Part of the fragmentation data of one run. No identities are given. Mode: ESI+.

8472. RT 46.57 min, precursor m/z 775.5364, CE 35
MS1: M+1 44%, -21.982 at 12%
337.3538  5% / 461.2358  4% / 479.3735  10% / 595.2968  8% / 611.5750  8% / 612.9553  7% / 613.5943  100% / 679.2431  8% / 682.9985  6% / 697.3231  5% / 703.3788  8% / 721.4012  21% / 739.4899  15% / 757.2741  57%

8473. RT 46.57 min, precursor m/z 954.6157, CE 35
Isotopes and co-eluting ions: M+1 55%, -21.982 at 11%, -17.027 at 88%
333.1081  20% / 337.1076  7% / 441.3112  9% / 497.7733  27% / 501.5895  8% / 521.2124  10% / 531.0853  12% / 595.3597  26% / 613.5068  100% / 658.3223  18% / 733.1801  7% / 756.9388  13% / 773.5166  9% / 829.3834  11%

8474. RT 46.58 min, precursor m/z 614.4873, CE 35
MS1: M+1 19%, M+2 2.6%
335.2260  11% / 337.2675  13% / 355.3517  9% / 475.3179  8% / 489.5070  10% / 503.3854  23% / 504.3845  9% / 521.4153  54% / 522.3751  22% / 539.3859  30% / 540.4005  13% / 557.4553  9% / 595.3983  100% / 596.4285  41%

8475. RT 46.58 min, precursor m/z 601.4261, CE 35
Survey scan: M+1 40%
185.8494  8% / 209.2643  10% / 221.1867  34% / 251.1126  11% / 367.1700  12% / 377.4538  9% / 391.4791  8% / 393.3039  13% / 429.2885  8% / 435.4588  9% / 491.3273  21% / 509.2980  32% / 565.4463  38% / 583.2560  100%

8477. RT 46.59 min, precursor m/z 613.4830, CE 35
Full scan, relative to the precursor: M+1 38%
241.2762  7% / 335.3113  10% / 337.3591  10% / 475.3798  9% / 489.4451  13% / 503.4191  26% / 521.4621  56% / 529.4594  7% / 531.3497  9% / 539.4466  37% / 543.3738  10% / 557.4438  10% / 577.5325  10% / 595.4002  100%

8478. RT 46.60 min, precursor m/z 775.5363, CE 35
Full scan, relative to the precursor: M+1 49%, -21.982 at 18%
405.3635  6% / 461.2800  5% / 506.6918  3% / 551.7895  3% / 585.7733  4% / 595.3738  3% / 611.2037  4% / 613.4399  100% / 625.5868  7% / 697.3831  9% / 721.1546  6% / 721.7676  7% / 739.3207  13% / 757.2418  43%

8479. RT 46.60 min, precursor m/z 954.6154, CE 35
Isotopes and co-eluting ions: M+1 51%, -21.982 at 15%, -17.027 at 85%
307.1786  12% / 335.4058  6% / 437.3850  17% / 485.6858  7% / 503.2996  11% / 521.3555  8% / 539.3974  19% / 595.5118  15% / 613.4189  100% / 636.8100  7% / 675.1218  9% / 757.4548  8% / 772.9785  7% / 829.2449  6%

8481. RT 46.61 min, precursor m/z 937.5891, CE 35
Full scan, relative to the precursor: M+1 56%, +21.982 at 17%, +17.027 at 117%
347.1086  3% / 405.4039  3% / 497.3629  8% / 519.2986  8% / 659.3358  100% / 660.4213  8% / 681.3088  46% / 682.3887  3% / 775.4700  13%

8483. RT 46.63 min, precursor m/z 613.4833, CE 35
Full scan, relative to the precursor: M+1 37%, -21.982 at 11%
333.2333  7% / 335.2771  11% / 337.3719  11% / 489.4149  10% / 501.4263  7% / 503.4409  24% / 517.3939  7% / 521.4543  56% / 529.4218  7% / 539.4409  28% / 543.4109  10% / 557.3732  11% / 577.4280  8% / 595.4092  100%

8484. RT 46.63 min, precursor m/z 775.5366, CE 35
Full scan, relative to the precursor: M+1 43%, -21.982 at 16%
333.3997  5% / 335.2611  4% / 405.1961  6% / 411.2770  8% / 461.2576  5% / 613.5366  100% / 629.4856  5% / 697.1428  6% / 697.7487  5% / 701.9349  8% / 703.5875  5% / 721.2200  14% / 739.4305  33% / 757.3099  49%

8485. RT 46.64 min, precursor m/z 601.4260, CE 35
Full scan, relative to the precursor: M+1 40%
181.2346  8% / 207.1110  13% / 209.2632  10% / 221.1877  27% / 287.1703  8% / 300.3344  8% / 323.2097  8% / 367.3355  8% / 393.3416  12% / 491.1955  21% / 509.1702  27% / 527.1769  9% / 565.3976  17% / 583.3550  100%

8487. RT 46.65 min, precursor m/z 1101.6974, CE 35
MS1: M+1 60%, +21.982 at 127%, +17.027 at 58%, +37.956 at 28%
339.1448  7% / 485.2382  18% / 486.2292  9% / 496.3352  5% / 504.2874  6% / 607.2609  13% / 647.2957  28% / 665.2378  100% / 891.4736  7% / 892.3910  6% / 970.3402  4% / 988.3311  4% / 1043.4724  11% / 1083.5239  27%

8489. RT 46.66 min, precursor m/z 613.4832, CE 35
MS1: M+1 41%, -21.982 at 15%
241.2090  7% / 333.2477  7% / 335.2663  11% / 337.3401  11% / 489.3044  13% / 503.4059  24% / 517.4578  7% / 521.3880  52% / 529.3395  7% / 539.3704  26% / 543.3571  9% / 557.3951  8% / 577.4496  7% / 595.4194  100%

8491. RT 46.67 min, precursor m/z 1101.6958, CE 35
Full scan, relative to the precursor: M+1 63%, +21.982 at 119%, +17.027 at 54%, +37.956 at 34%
339.2235  7% / 485.2557  15% / 486.2366  11% / 496.3508  6% / 504.1515  6% / 607.1927  10% / 632.3228  5% / 647.3090  31% / 665.1848  100% / 891.3107  4% / 970.5084  6% / 988.4170  5% / 1043.3398  17% / 1083.5557  22%

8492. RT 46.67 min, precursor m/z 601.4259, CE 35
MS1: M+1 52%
207.1871  8% / 221.2366  46% / 287.2730  7% / 297.3101  6% / 367.2843  7% / 371.3665  5% / 375.3707  10% / 393.2614  16% / 421.3494  8% / 491.4509  16% / 509.2457  18% / 547.2271  5% / 565.1931  13% / 583.2667  100%

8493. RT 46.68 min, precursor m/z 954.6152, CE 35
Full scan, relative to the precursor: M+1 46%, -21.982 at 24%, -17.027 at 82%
333.3447  6% / 335.3694  12% / 393.0358  7% / 423.2908  7% / 489.3966  7% / 498.3790  11% / 551.1304  7% / 595.3615  28% / 613.5144  100% / 817.4637  8% / 830.1828  7% / 884.0448  11% / 921.2308  12% / 938.2775  8%

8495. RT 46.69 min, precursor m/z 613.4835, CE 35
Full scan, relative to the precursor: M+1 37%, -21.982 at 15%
333.3115  6% / 335.2498  10% / 337.2987  9% / 341.2086  6% / 489.4191  16% / 503.3425  20% / 517.3672  10% / 521.4540  54% / 529.3936  7% / 539.4644  30% / 543.3576  7% / 557.3795  7% / 577.3376  6% / 595.3845  100%

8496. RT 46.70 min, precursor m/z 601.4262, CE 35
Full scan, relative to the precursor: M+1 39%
203.1960  5% / 209.2386  5% / 221.2468  21% / 235.2264  5% / 277.2935  5% / 373.2446  6% / 375.2397  6% / 393.1734  11% / 421.3678  6% / 491.3841  14% / 509.2354  19% / 527.2997  8% / 565.3724  14% / 583.3036  100%

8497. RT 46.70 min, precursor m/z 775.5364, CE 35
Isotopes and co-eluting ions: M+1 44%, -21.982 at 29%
307.9765  5% / 405.2793  7% / 479.4993  8% / 497.2866  5% / 521.3881  5% / 595.2890  12% / 613.5038  100% / 645.1885  9% / 649.5121  5% / 697.3889  8% / 721.2441  15% / 739.2869  27% / 742.9116  8% / 757.3525  32%

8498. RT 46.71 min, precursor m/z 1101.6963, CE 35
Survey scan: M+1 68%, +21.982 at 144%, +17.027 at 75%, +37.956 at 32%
339.1603  5% / 391.2541  3% / 485.2191  12% / 486.2066  8% / 496.3725  5% / 504.1247  5% / 607.2985  12% / 632.3284  4% / 647.2576  21% / 665.1764  100% / 892.2423  6% / 988.5354  5% / 1043.3278  17% / 1083.5356  23%

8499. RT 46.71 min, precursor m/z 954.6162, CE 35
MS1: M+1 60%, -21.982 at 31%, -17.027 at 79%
323.1543  13% / 335.3027  21% / 475.0529  13% / 519.5609  14% / 539.3344  19% / 553.2216  16% / 595.4432  29% / 612.9042  24% / 613.5262  100% / 697.5157  15% / 809.5461  11% / 831.4637  12% / 872.0898  12% / 873.4891  13%

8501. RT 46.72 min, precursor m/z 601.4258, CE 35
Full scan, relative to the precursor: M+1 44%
197.2394  7% / 203.1105  8% / 221.1934  39% / 235.0371  6% / 349.3414  5% / 375.3543  10% / 377.2396  7% / 379.2775  5% / 393.1475  10% / 491.3738  5% / 509.2603  14% / 565.2078  11% / 582.6127  6% / 583.3622  100%

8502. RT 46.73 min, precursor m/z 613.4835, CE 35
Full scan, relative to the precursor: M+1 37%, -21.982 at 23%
333.2971  6% / 335.2766  11% / 337.2905  11% / 433.4552  7% / 475.3495  8% / 489.3745  12% / 503.4750  26% / 521.4524  49% / 529.3204  7% / 539.4005  30% / 543.3792  9% / 557.3929  9% / 577.4288  8% / 595.4852  100%

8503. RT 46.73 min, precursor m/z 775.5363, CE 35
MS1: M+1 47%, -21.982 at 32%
325.3303  4% / 335.2397  4% / 369.4123  3% / 419.1192  5% / 459.3979  3% / 461.3185  5% / 521.3834  5% / 613.4986  100% / 645.4214  9% / 647.2680  5% / 703.5453  10% / 721.4028  24% / 739.4269  14% / 757.2961  32%

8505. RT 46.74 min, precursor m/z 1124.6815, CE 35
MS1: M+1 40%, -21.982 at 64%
863.3744  2% / 864.4282  4% / 949.6472  3% / 994.5648  5% / 995.5469  10% / 1038.5204  6% / 1065.7599  51% / 1066.6018  100% / 1067.5465  8% / 1096.5941  3% / 1105.7739  10% / 1106.6254  28% / 1107.6903  3%

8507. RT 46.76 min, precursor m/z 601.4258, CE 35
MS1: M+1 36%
209.2272  6% / 221.1281  24% / 291.2637  8% / 373.3338  5% / 375.2790  6% / 391.2389  5% / 393.2524  10% / 421.1204  6% / 491.3832  18% / 509.3876  16% / 521.4017  8% / 527.3897  7% / 565.4969  13% / 583.4112  100%

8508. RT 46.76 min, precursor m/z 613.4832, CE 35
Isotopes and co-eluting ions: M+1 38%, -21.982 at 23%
335.2875  13% / 337.3073  12% / 369.3248  6% / 383.3891  7% / 489.3775  15% / 503.3473  24% / 517.4410  8% / 521.3373  53% / 529.3997  8% / 539.4308  26% / 543.4240  7% / 557.5284  10% / 577.4241  8% / 595.4200  100%

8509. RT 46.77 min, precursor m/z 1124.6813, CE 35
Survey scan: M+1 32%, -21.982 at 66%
863.4321  4% / 864.5277  3% / 949.5399  3% / 994.5179  7% / 995.6409  9% / 1037.5453  4% / 1038.5619  6% / 1065.5160  84% / 1066.5928  100% / 1067.5822  5% / 1095.5688  3% / 1096.5750  3% / 1105.5468  19% / 1106.5519  26%

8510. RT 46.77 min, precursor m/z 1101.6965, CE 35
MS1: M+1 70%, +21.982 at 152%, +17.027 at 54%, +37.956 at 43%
339.1639  4% / 485.2787  19% / 486.2715  9% / 496.4542  5% / 504.2306  6% / 607.3321  9% / 647.3281  31% / 665.2411  100% / 891.3345  7% / 892.3883  4% / 970.5117  3% / 988.3914  3% / 1043.2871  16% / 1083.5869  27%

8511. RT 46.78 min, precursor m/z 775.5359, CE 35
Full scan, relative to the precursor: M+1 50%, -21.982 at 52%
335.4153  8% / 411.1579  6% / 478.8945  6% / 498.8245  6% / 613.5291  100% / 634.4561  6% / 645.4553  12% / 652.9899  7% / 657.3798  5% / 697.6318  6% / 703.4580  6% / 721.3876  10% / 739.3491  26% / 757.3416  39%

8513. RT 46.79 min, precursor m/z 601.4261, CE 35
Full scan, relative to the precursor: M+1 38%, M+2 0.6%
181.1743  7% / 203.1516  10% / 207.0387  9% / 209.1342  13% / 221.1160  36% / 237.1888  11% / 286.2472  8% / 349.2657  9% / 367.2275  8% / 393.3052  22% / 491.3917  23% / 509.3206  31% / 565.2133  23% / 583.3382  100%

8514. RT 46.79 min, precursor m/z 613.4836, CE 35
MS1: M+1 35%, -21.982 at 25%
259.2613  7% / 335.3575  11% / 337.2367  15% / 355.3794  7% / 489.3777  11% / 503.4432  22% / 517.3961  10% / 521.3867  55% / 529.4202  9% / 539.4660  34% / 543.3194  7% / 557.4689  10% / 577.4630  8% / 595.4628  100%

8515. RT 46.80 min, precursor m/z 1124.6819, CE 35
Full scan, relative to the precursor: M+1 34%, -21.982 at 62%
864.4891  4% / 949.6312  2% / 994.5806  5% / 995.5730  8% / 1037.5725  3% / 1038.5549  6% / 1062.6371  2% / 1065.7406  55% / 1066.6077  100% / 1067.6078  7% / 1096.5723  4% / 1105.5863  10% / 1106.5854  31%

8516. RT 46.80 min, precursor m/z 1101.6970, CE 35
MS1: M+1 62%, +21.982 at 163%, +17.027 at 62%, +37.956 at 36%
339.1992  6% / 485.2885  18% / 486.2615  11% / 496.4536  5% / 514.2784  4% / 536.0764  5% / 607.2812  11% / 647.2616  28% / 665.1951  100% / 891.3685  5% / 892.2141  5% / 970.3527  7% / 1043.3887  16% / 1083.5232  27%

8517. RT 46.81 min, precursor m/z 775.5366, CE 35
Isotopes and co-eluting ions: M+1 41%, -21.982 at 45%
312.9190  6% / 405.1512  7% / 479.2720  9% / 497.4822  6% / 613.3343  100% / 629.5377  6% / 647.1574  8% / 655.5095  12% / 667.5174  8% / 692.4048  7% / 701.7471  10% / 721.3889  8% / 739.3749  11% / 757.4195  28%

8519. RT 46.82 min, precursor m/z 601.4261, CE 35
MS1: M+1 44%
203.2217  8% / 211.2516  6% / 221.1471  24% / 255.2073  7% / 299.2708  6% / 357.2841  6% / 375.2214  10% / 393.3149  10% / 403.3807  5% / 491.5486  11% / 509.2700  19% / 527.2545  6% / 565.4498  14% / 583.3539  100%

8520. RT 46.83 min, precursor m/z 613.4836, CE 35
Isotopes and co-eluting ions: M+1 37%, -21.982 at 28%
335.3486  12% / 337.1554  8% / 355.4049  8% / 365.3019  6% / 489.3301  11% / 503.3813  30% / 517.2553  9% / 521.3561  55% / 529.3726  9% / 539.4559  28% / 543.3379  9% / 557.3866  10% / 577.4194  9% / 595.3683  100%

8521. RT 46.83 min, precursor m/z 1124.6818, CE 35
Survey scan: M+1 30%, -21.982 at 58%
863.4415  2% / 864.4783  4% / 899.4836  3% / 949.5803  2% / 994.5259  4% / 995.5332  9% / 1038.5774  6% / 1065.6714  42% / 1066.5713  100% / 1067.6051  7% / 1096.5781  3% / 1105.6718  8% / 1106.6135  29%

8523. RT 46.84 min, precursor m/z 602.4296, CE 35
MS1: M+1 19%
221.2357  34% / 222.1744  10% / 287.3235  12% / 301.0884  17% / 393.2248  16% / 421.2756  10% / 491.5998  13% / 492.4354  16% / 509.2895  14% / 510.3626  18% / 565.7286  20% / 566.3985  19% / 583.3365  70% / 584.4331  100%

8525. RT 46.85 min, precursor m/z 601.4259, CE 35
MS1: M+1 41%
187.2166  9% / 221.1525  31% / 287.2350  8% / 289.2104  7% / 307.2634  8% / 343.3562  7% / 375.2792  11% / 393.4575  19% / 419.3702  6% / 421.3408  8% / 491.3939  19% / 509.3630  28% / 565.3087  10% / 583.3225  100%

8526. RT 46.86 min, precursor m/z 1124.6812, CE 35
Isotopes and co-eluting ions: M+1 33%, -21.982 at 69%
863.4974  2% / 864.4790  3% / 994.6067  6% / 995.5554  7% / 1037.6389  3% / 1038.5750  5% / 1065.5077  51% / 1066.5464  100% / 1067.6052  6% / 1096.5411  4% / 1105.5322  10% / 1106.5809  29%

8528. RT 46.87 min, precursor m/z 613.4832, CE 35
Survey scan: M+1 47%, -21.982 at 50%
333.2888  9% / 335.2560  12% / 337.3258  18% / 451.3395  7% / 489.4082  13% / 503.3893  22% / 515.3542  7% / 521.4494  57% / 529.3250  7% / 539.4468  35% / 543.3801  10% / 557.4547  11% / 577.4228  9% / 595.5034  100%

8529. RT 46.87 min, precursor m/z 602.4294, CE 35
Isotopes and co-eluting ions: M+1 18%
209.1546  12% / 221.1643  40% / 287.2688  12% / 301.1647  10% / 375.3109  11% / 393.3956  18% / 421.1995  12% / 492.2549  12% / 509.2219  28% / 510.3732  16% / 565.5571  11% / 566.4969  12% / 583.3066  88% / 584.3757  100%

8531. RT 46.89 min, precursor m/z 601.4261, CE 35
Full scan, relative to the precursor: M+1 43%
203.2531  8% / 367.3826  7% / 375.3146  10% / 385.2495  10% / 391.2469  8% / 393.4276  17% / 421.2772  7% / 435.3421  7% / 491.4420  24% / 509.3042  24% / 527.4023  13% / 545.5563  7% / 565.5331  12% / 583.2798  100%

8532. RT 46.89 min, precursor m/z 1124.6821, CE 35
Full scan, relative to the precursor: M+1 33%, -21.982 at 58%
864.4047  4% / 949.5436  3% / 994.4849  3% / 995.4783  9% / 1037.5767  2% / 1038.6307  7% / 1062.7007  3% / 1065.6616  43% / 1066.5530  100% / 1067.5804  9% / 1096.6228  4% / 1105.5306  6% / 1106.5887  28% / 1107.7010  2%

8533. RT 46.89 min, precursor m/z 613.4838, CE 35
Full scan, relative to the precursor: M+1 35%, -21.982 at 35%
241.1915  7% / 259.2886  8% / 335.3154  12% / 337.3324  11% / 475.4336  6% / 489.3389  9% / 503.3561  26% / 521.4532  58% / 529.3651  9% / 539.4266  25% / 543.4526  7% / 557.3113  8% / 577.4331  7% / 595.3575  100%

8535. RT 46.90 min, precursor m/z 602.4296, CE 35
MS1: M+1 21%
221.2185  43% / 222.1749  12% / 287.1423  16% / 301.2364  15% / 367.4176  15% / 375.3096  12% / 393.2861  15% / 491.2427  24% / 492.2958  21% / 509.3388  26% / 510.3592  15% / 566.2690  19% / 583.3613  71% / 584.3563  100%

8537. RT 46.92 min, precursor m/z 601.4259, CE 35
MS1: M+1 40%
187.2012  7% / 197.0208  6% / 203.1936  9% / 207.1414  7% / 211.2411  9% / 221.0725  35% / 301.1980  9% / 375.3064  11% / 393.3455  28% / 403.1718  7% / 491.2449  24% / 509.3509  25% / 565.3581  21% / 583.3874  100%

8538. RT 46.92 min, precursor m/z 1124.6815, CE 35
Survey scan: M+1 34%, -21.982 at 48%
863.4180  2% / 864.4379  3% / 899.5328  2% / 994.8301  4% / 995.5597  6% / 1037.8170  3% / 1038.5721  5% / 1062.7476  2% / 1065.5107  26% / 1066.5251  100% / 1067.6787  8% / 1096.5549  3% / 1105.5900  5% / 1106.5820  26%

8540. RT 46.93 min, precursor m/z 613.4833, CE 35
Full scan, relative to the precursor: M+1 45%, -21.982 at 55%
335.3614  6% / 337.3358  8% / 369.3455  6% / 489.3957  11% / 503.2989  28% / 521.4292  53% / 529.3875  8% / 531.3248  7% / 539.3629  27% / 543.2791  11% / 557.5193  10% / 559.5250  6% / 577.4511  8% / 595.3336  100%

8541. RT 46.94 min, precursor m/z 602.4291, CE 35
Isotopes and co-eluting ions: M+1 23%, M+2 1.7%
221.2656  25% / 287.2520  12% / 301.2498  10% / 376.3864  13% / 393.2913  29% / 394.4016  18% / 491.4883  17% / 492.4291  11% / 509.3287  29% / 510.4473  17% / 565.4250  16% / 566.4423  23% / 583.3572  94% / 584.3957  100%

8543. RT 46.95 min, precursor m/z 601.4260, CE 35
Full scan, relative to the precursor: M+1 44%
221.1180  35% / 301.3716  6% / 313.0466  8% / 367.2321  9% / 385.4764  6% / 393.3222  12% / 403.3236  9% / 421.3054  10% / 425.4304  9% / 491.4031  25% / 509.3985  36% / 527.2543  8% / 565.3724  11% / 583.3688  100%

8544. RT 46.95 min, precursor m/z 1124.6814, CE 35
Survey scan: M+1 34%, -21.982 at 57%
864.4542  4% / 899.6075  2% / 994.5474  2% / 995.5693  7% / 1038.5891  6% / 1065.5859  22% / 1066.5756  100% / 1067.6333  8% / 1096.6746  4% / 1105.6520  5% / 1106.6193  25% / 1107.6744  2%

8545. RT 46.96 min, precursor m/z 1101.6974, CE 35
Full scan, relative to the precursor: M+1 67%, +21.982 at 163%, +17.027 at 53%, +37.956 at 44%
339.1484  6% / 485.1913  18% / 486.2307  10% / 496.4194  4% / 504.0882  5% / 607.3011  11% / 632.2094  5% / 647.3012  28% / 665.1906  100% / 745.2755  5% / 891.3572  4% / 892.2545  4% / 1043.4092  16% / 1083.6459  24%

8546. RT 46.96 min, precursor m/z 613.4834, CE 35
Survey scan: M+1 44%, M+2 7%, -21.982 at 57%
241.2795  8% / 335.3458  10% / 337.3298  12% / 341.3018  8% / 355.4285  8% / 489.4189  13% / 503.4591  22% / 517.4225  9% / 521.4899  64% / 539.4802  31% / 543.3387  6% / 557.4697  8% / 577.4122  11% / 595.4949  100%

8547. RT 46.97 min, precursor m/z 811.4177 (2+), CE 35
666.1016  30% / 680.0474  78% / 681.0287  15% / 722.2984  10% / 723.0160  12% / 736.5377  100% / 737.3907  22% / 788.4858  12% / 793.3325  9% / 1065.4006  9% / 1164.4174  23% / 1165.4725  15% / 1221.4528  9% / 1222.4780  10%

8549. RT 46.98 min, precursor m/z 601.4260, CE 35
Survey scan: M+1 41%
181.1216  12% / 221.1447  21% / 249.3111  9% / 259.1516  11% / 375.3237  10% / 393.2185  28% / 435.2047  9% / 491.3566  21% / 509.2421  14% / 527.3922  12% / 545.4233  11% / 565.5222  20% / 582.4780  10% / 583.3825  100%

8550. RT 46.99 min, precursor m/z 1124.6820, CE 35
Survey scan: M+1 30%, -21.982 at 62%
863.4490  3% / 864.4105  4% / 949.6598  2% / 994.4780  5% / 995.5282  9% / 1037.5925  3% / 1038.6104  9% / 1062.6357  3% / 1065.6323  60% / 1066.5615  100% / 1067.5959  8% / 1096.5992  4% / 1105.5304  11% / 1106.5718  28%

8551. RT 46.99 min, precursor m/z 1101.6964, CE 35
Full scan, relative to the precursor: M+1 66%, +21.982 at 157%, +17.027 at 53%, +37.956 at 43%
339.2658  6% / 485.2675  20% / 486.2354  8% / 496.4218  6% / 504.2457  6% / 607.2570  11% / 647.2996  27% / 665.2291  100% / 745.3580  4% / 891.3533  5% / 892.3943  7% / 988.2942  4% / 1043.3162  17% / 1083.4902  20%

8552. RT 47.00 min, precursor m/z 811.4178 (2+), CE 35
666.0748  21% / 680.0445  67% / 680.9700  11% / 722.3301  9% / 723.0035  10% / 736.5472  100% / 737.4341  16% / 788.0984  14% / 793.1261  7% / 1065.4380  9% / 1164.4666  18% / 1165.4891  14% / 1221.4924  9% / 1222.4836  8%

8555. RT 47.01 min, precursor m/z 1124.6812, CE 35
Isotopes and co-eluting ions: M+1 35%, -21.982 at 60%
863.4187  2% / 864.4923  3% / 899.4778  2% / 949.5845  3% / 994.5269  5% / 995.4998  8% / 1037.5552  4% / 1038.5615  6% / 1065.5442  56% / 1066.5311  100% / 1067.6134  6% / 1096.5951  4% / 1105.5610  12% / 1106.5533  25%

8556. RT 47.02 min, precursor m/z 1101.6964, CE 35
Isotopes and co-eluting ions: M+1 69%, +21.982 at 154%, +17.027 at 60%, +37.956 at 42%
339.1933  4% / 391.2707  3% / 485.3038  14% / 486.2063  7% / 496.5455  3% / 504.1541  5% / 607.3368  9% / 647.2612  24% / 665.2744  100% / 745.3282  3% / 891.4458  5% / 892.2223  5% / 1043.2865  16% / 1083.4148  24%

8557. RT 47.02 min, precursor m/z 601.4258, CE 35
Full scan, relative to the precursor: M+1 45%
203.2610  6% / 209.0488  9% / 221.2262  29% / 237.1569  7% / 287.3066  6% / 301.2519  12% / 327.2743  6% / 393.4150  19% / 425.2805  6% / 491.3487  19% / 509.1302  13% / 545.2371  11% / 565.4367  10% / 583.3704  100%

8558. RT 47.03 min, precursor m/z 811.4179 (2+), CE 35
666.0379  25% / 680.0457  73% / 681.0024  12% / 722.5707  23% / 736.5278  100% / 737.3333  20% / 788.1790  16% / 793.7742  13% / 1065.3857  10% / 1066.4954  7% / 1164.3927  24% / 1165.4705  15% / 1221.5586  13% / 1222.4674  8%

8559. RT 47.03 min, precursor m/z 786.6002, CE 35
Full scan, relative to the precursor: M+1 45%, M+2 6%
360.2711  11% / 446.7625  13% / 447.4747  15% / 456.4076  10% / 501.4707  18% / 502.2613  100% / 504.1626  12% / 524.3474  28% / 601.4522  13% / 605.2133  11% / 645.6806  29% / 743.4654  10% / 767.5052  9% / 768.4882  34%

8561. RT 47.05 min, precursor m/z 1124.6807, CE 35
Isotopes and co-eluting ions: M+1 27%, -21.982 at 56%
863.6140  3% / 864.4302  3% / 994.5116  7% / 995.5289  9% / 1037.5349  4% / 1038.4825  7% / 1065.5513  68% / 1066.5356  100% / 1067.5312  5% / 1095.6401  2% / 1096.6011  4% / 1105.5750  16% / 1106.5525  27%

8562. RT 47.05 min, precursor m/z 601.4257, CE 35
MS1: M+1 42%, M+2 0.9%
193.1627  7% / 209.2645  7% / 221.1828  32% / 295.1299  9% / 375.3896  7% / 393.1666  23% / 431.3773  7% / 491.2988  13% / 508.4520  7% / 509.3931  18% / 543.4898  7% / 565.2804  15% / 582.8287  28% / 583.5116  100%

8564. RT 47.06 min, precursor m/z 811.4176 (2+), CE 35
666.0656  38% / 679.7643  60% / 680.5300  69% / 722.6425  28% / 736.2801  94% / 737.0105  100% / 788.0303  29% / 793.0860  12% / 1065.3911  18% / 1066.3652  10% / 1164.4646  34% / 1165.4786  27% / 1221.4462  17% / 1222.4722  13%

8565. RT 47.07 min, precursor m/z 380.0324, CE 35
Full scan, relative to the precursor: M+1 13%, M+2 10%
310.0028  7% / 311.0035  24% / 311.9752  100%

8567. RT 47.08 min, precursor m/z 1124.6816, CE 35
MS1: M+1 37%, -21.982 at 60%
863.5736  3% / 864.5962  4% / 949.5411  3% / 994.4835  5% / 995.5323  9% / 1037.5876  3% / 1038.6531  6% / 1065.5250  53% / 1066.5457  100% / 1067.6313  8% / 1096.6097  4% / 1105.5693  13% / 1106.5797  29% / 1107.6068  3%

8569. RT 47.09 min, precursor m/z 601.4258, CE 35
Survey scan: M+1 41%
181.1815  5% / 185.1515  5% / 221.1053  40% / 287.1968  5% / 291.1331  6% / 367.2830  5% / 393.0989  15% / 403.4918  6% / 421.4171  6% / 491.5189  10% / 509.5184  19% / 565.4399  17% / 582.5129  7% / 583.4522  100%

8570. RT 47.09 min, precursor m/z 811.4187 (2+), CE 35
666.1499  37% / 680.0453  96% / 680.9121  25% / 722.7234  22% / 736.3282  73% / 736.9872  100% / 787.7357  9% / 788.4761  20% / 793.0816  9% / 1065.4768  12% / 1164.4009  22% / 1165.5004  21% / 1221.4622  14% / 1222.4497  13%

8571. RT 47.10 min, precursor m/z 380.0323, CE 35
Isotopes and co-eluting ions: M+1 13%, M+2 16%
309.9870  9% / 311.0872  39% / 311.9359  100%

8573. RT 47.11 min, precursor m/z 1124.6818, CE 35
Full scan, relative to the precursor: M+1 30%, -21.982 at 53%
863.4962  4% / 864.4967  3% / 898.5830  2% / 994.5320  9% / 995.5862  7% / 1037.5762  5% / 1038.6084  5% / 1065.5491  100% / 1066.5637  82% / 1067.6304  3% / 1095.5448  3% / 1096.5947  3% / 1105.5389  24% / 1106.5662  23%

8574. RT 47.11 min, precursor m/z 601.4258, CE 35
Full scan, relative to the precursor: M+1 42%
221.2556  20% / 225.2489  6% / 237.1892  5% / 239.2352  6% / 249.1952  5% / 261.1803  5% / 347.1186  7% / 367.3511  9% / 385.3219  7% / 393.2957  10% / 491.2681  20% / 509.3866  17% / 565.2394  10% / 583.3429  100%

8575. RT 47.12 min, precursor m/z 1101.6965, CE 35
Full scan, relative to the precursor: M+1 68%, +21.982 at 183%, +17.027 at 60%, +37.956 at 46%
339.1779  8% / 391.2811  4% / 485.2534  23% / 486.2542  10% / 496.2478  4% / 504.2567  6% / 607.3083  14% / 632.2274  4% / 647.2929  30% / 665.2531  100% / 891.3016  6% / 892.3607  6% / 1043.4037  16% / 1083.5679  26%

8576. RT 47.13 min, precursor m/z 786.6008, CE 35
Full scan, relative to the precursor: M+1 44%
359.3142  19% / 502.4186  93% / 506.4922  51% / 511.6755  22% / 520.3703  15% / 524.2664  100% / 554.7520  74% / 602.5450  21% / 613.4258  36% / 640.7957  17% / 644.4944  69% / 654.8043  33% / 680.7018  19% / 696.1534  30%

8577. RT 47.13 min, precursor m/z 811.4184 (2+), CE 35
666.0861  32% / 679.9927  100% / 680.8857  20% / 722.5377  25% / 736.3214  84% / 737.0469  97% / 787.7381  13% / 788.5206  19% / 793.1575  11% / 1065.4877  14% / 1164.4594  31% / 1165.4778  23% / 1221.5049  14% / 1222.4697  10%

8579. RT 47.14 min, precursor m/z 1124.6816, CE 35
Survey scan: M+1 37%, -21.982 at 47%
863.4587  3% / 864.4645  4% / 994.5470  6% / 995.6104  8% / 1037.6025  4% / 1038.5879  6% / 1065.5208  58% / 1066.5568  100% / 1067.5984  5% / 1096.5288  4% / 1105.4904  13% / 1106.5331  25%

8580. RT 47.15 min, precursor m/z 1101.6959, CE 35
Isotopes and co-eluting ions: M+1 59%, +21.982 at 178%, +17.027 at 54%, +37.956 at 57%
339.2889  7% / 391.2212  6% / 485.2837  21% / 486.2432  10% / 496.3564  5% / 504.2424  5% / 607.2037  10% / 632.3353  5% / 647.3315  30% / 665.2495  100% / 891.4153  6% / 988.3484  6% / 1043.3215  20% / 1083.5839  26%

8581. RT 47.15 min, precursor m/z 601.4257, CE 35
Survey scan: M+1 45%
207.1518  25% / 209.1381  11% / 221.1409  45% / 286.0643  11% / 287.2805  22% / 310.8770  13% / 326.1300  14% / 393.2928  24% / 403.3997  12% / 421.1838  15% / 491.4050  11% / 509.1522  24% / 565.4301  21% / 583.3847  100%

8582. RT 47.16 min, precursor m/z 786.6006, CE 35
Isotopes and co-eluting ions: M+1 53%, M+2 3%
335.2133  13% / 360.2953  21% / 476.3438  15% / 501.4730  15% / 502.2700  60% / 506.5247  63% / 524.4088  100% / 529.8346  30% / 554.0178  35% / 590.3495  18% / 603.5291  24% / 644.4091  19% / 645.4253  33% / 768.3638  29%

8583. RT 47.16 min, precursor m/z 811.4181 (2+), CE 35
665.8229  12% / 666.4978  13% / 679.7039  38% / 680.4672  42% / 722.9639  13% / 736.5294  100% / 737.4620  16% / 788.1363  15% / 793.0994  8% / 1065.4111  8% / 1164.4934  18% / 1165.4622  14% / 1221.5286  11% / 1222.4983  9%

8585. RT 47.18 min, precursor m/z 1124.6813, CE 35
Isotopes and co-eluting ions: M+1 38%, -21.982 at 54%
863.4518  2% / 864.4604  4% / 899.4865  2% / 949.5491  3% / 994.5671  5% / 995.5522  9% / 1037.7434  3% / 1038.7789  6% / 1065.7369  55% / 1066.6156  100% / 1067.5532  7% / 1096.6083  4% / 1105.5813  10% / 1106.5902  29%

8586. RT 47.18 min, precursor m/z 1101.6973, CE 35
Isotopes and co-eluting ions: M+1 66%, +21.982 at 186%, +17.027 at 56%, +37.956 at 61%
339.2126  7% / 391.1556  5% / 485.2867  21% / 486.2935  9% / 496.3346  8% / 607.3125  12% / 647.2601  33% / 664.7340  8% / 665.3491  100% / 891.3645  8% / 970.3357  6% / 988.3945  6% / 1043.3527  14% / 1083.5454  32%

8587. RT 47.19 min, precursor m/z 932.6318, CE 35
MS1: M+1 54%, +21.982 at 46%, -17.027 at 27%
313.2935  45% / 330.8580  16% / 487.3416  21% / 532.4130  21% / 573.3716  86% / 591.4288  100% / 600.4671  18% / 618.6110  17% / 681.3035  20% / 682.3040  12% / 871.4860  14% / 872.6176  33% / 875.7382  12% / 916.4470  12%

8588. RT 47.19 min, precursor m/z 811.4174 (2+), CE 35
665.8311  11% / 666.4848  12% / 679.7389  28% / 680.4637  44% / 722.2918  10% / 722.9201  9% / 736.5731  100% / 737.4614  16% / 788.1264  13% / 1065.4178  8% / 1164.4299  16% / 1165.4514  15% / 1221.5076  9% / 1222.4744  9%

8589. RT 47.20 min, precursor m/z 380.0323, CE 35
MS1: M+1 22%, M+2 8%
310.0095  10% / 311.1533  45% / 312.0051  100%

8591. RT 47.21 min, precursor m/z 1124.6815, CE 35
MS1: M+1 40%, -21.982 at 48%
863.5286  2% / 864.4943  3% / 949.5601  2% / 994.7192  7% / 995.5706  7% / 1037.4724  3% / 1038.5796  8% / 1065.5269  45% / 1066.5620  100% / 1067.5563  8% / 1096.5510  4% / 1105.6444  12% / 1106.5801  24% / 1107.6023  2%

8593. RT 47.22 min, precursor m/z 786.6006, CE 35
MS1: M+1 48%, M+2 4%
371.1526  14% / 474.5776  7% / 501.5911  9% / 502.4337  36% / 506.2740  26% / 524.6885  19% / 530.5419  8% / 601.1668  36% / 602.5173  9% / 644.4463  75% / 645.3628  100% / 650.5114  20% / 658.9814  9% / 688.3867  14%

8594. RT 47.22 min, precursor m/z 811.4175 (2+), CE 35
665.9171  11% / 666.5477  11% / 679.6935  27% / 680.3659  47% / 722.3875  8% / 723.1288  12% / 736.5692  100% / 737.4542  17% / 788.1197  13% / 1065.4053  8% / 1164.4949  19% / 1165.4922  14% / 1221.4373  8% / 1222.4236  9%

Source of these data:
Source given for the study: Spinacia oleracea
Acquired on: LTQ-FT (Thermo Fisher Scientific)
Sample: organism: Spinacia oleracea; tissue: leaf; cultivar: Wasesaradaakari; treatment: no film
Repository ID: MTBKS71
